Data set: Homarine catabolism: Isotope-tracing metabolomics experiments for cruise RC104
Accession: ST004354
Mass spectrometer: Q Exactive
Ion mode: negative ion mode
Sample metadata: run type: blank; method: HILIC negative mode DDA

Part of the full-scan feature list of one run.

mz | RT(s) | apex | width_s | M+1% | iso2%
137.0345 | 416 | 2.2e4 | 46 | - | -
173.0460 | 416 | 1.8e4 | 28 | - | -
248.9729 | 416 | 1.7e4 | 23 | - | -
92.0322 | 416 | 1.3e4 | 16 | - | -
170.0813 | 417 | 1.3e4 | 13 | - | -
156.9421 | 418 | 2.8e4 | 20 | - | -
228.0694 | 418 | 1.9e4 | 117 | - | -
101.0231 | 418 | 1.7e4 | 11 | - | -
160.0507 | 418 | 1.6e4 | 30 | - | -
67.0288 | 418 | 1.3e4 | 21 | - | -
171.1018 | 418 | 1.3e4 | 18 | - | -
94.0398 | 418 | 1.3e4 | 21 | - | -
157.0510 | 420 | 6.2e4 | 8 | - | -
159.0666 | 420 | 5.6e4 | 8 | - | -
147.0665 | 420 | 4.5e4 | 20 | - | -
175.0616 | 420 | 3.7e4 | 24 | - | -
144.0556 | 420 | 3.5e4 | 12 | - | -
189.0774 | 420 | 3.4e4 | 19 | - | -
93.0081 | 420 | 3.3e4 | 13 | - | -
172.0619 | 420 | 2.6e4 | 16 | - | -
119.0602 | 420 | 2.4e4 | 7 | - | -
89.0132 | 420 | 2.4e4 | 8 | - | -
133.0396 | 420 | 2.3e4 | 21 | - | -
149.0458 | 420 | 2.3e4 | 21 | - | -
90.0085 | 420 | 2.3e4 | 11 | - | -
272.0184 | 420 | 2.2e4 | 28 | - | -
119.0238 | 420 | 2.1e4 | 9 | - | -
118.9408 | 420 | 1.8e4 | 82 | - | -
202.0727 | 420 | 1.7e4 | 22 | - | -
190.0725 | 420 | 1.6e4 | 18 | - | -
94.0285 | 420 | 1.4e4 | 20 | - | -
134.0348 | 421 | 8.5e4 | 24 | - | -
136.0505 | 421 | 7.7e4 | 18 | - | -
111.0551 | 421 | 7.1e4 | 19 | - | -
148.0506 | 421 | 7.1e4 | 20 | - | -
133.0508 | 421 | 5.2e4 | 9 | - | -
118.0398 | 421 | 5.2e4 | 8 | - | -
122.0347 | 421 | 4.9e4 | 18 | - | -
171.0667 | 421 | 4.7e4 | 8 | - | -
163.0616 | 421 | 4.5e4 | 8 | - | -
138.0662 | 421 | 4.2e4 | 20 | - | -
114.0184 | 421 | 3.6e4 | 49 | - | -
186.0777 | 421 | 3.6e4 | 16 | - | -
162.0662 | 421 | 3.0e4 | 8 | - | -
146.0712 | 421 | 2.8e4 | 12 | - | -
121.0395 | 421 | 2.6e4 | 14 | - | -
121.0282 | 421 | 2.6e4 | 8 | - | -
116.0242 | 421 | 2.0e4 | 14 | - | -
198.0779 | 421 | 1.9e4 | 54 | - | -
146.0349 | 421 | 1.7e4 | 29 | - | -
120.0555 | 422 | 8.1e4 | 25 | - | -
130.0399 | 422 | 7.3e4 | 7 | - | -
95.0238 | 422 | 4.7e4 | 53 | - | -
134.0712 | 422 | 3.0e4 | 12 | - | -
108.0190 | 422 | 2.9e4 | 27 | - | -
76.9867 | 422 | 2.1e4 | 30 | - | -
94.0034 | 422 | 1.6e4 | 12 | - | -
212.0252 | 422 | 1.6e4 | 88 | - | -
191.0931 | 422 | 1.2e4 | 13 | - | -
244.9054 | 424 | 2.0e4 | 9 | - | -
292.1917 | 424 | 1.6e4 | 25 | - | -
121.0282 | 425 | 2.3e4 | 5 | - | -
294.9032 | 425 | 2.0e4 | 51 | - | -
112.9843 | 425 | 1.5e4 | 37 | - | -
117.0545 | 425 | 1.2e4 | 47 | - | -
262.9035 | 426 | 2.1e4 | 42 | - | -
61.0364 | 426 | 1.9e4 | 6 | - | -
61.0255 | 426 | 1.8e4 | 20 | - | -
138.0297 | 426 | 1.3e4 | 29 | - | -
99.9245 | 427 | 1.5e4 | 23 | - | -
161.0823 | 427 | 1.5e4 | 22 | - | -
184.0621 | 427 | 1.2e4 | 22 | - | -
225.9428 | 427 | 1.2e4 | 25 | - | -
184.0066 | 429 | 1.3e4 | 12 | - | -
61.0038 | 429 | 1.2e4 | 26 | - | -
61.1150 | 430 | 7.8e4 | 9 | - | -
211.2786 | 430 | 4.9e4 | 23 | - | -
135.0552 | 431 | 1.8e4 | 20 | - | -
176.8165 | 431 | 1.2e4 | 47 | - | -
123.9008 | 434 | 4.4e4 | 92 | - | -
105.9347 | 434 | 3.8e4 | 109 | - | -
138.9404 | 434 | 1.5e4 | 52 | - | -
95.9843 | 434 | 1.3e4 | 42 | - | -
106.9424 | 435 | 2.4e4 | 8 | - | -
212.0174 | 437 | 3.8e4 | 30 | - | -
96.9343 | 437 | 2.3e4 | 46 | - | -
87.0074 | 437 | 1.6e4 | 82 | - | -
115.0056 | 437 | 1.2e4 | 21 | - | -
158.0072 | 438 | 6.6e4 | 210 | - | -
98.9655 | 438 | 2.4e4 | 33 | - | -
211.0665 | 438 | 1.7e4 | 23 | - | -
107.9329 | 438 | 1.5e4 | 55 | - | -
61.0167 | 439 | 8.5e4 | 12 | - | -
158.9554 | 440 | 1.6e4 | 107 | - | -
61.9969 | 443 | 8.0e4 | 8 | - | -
121.0283 | 443 | 2.6e4 | 37 | - | -
125.8991 | 443 | 2.2e4 | 59 | - | -
116.8986 | 443 | 1.2e4 | 14 | - | -
141.0003 | 444 | 7.6e4 | 45 | - | -
312.9013 | 444 | 1.8e4 | 50 | - | -
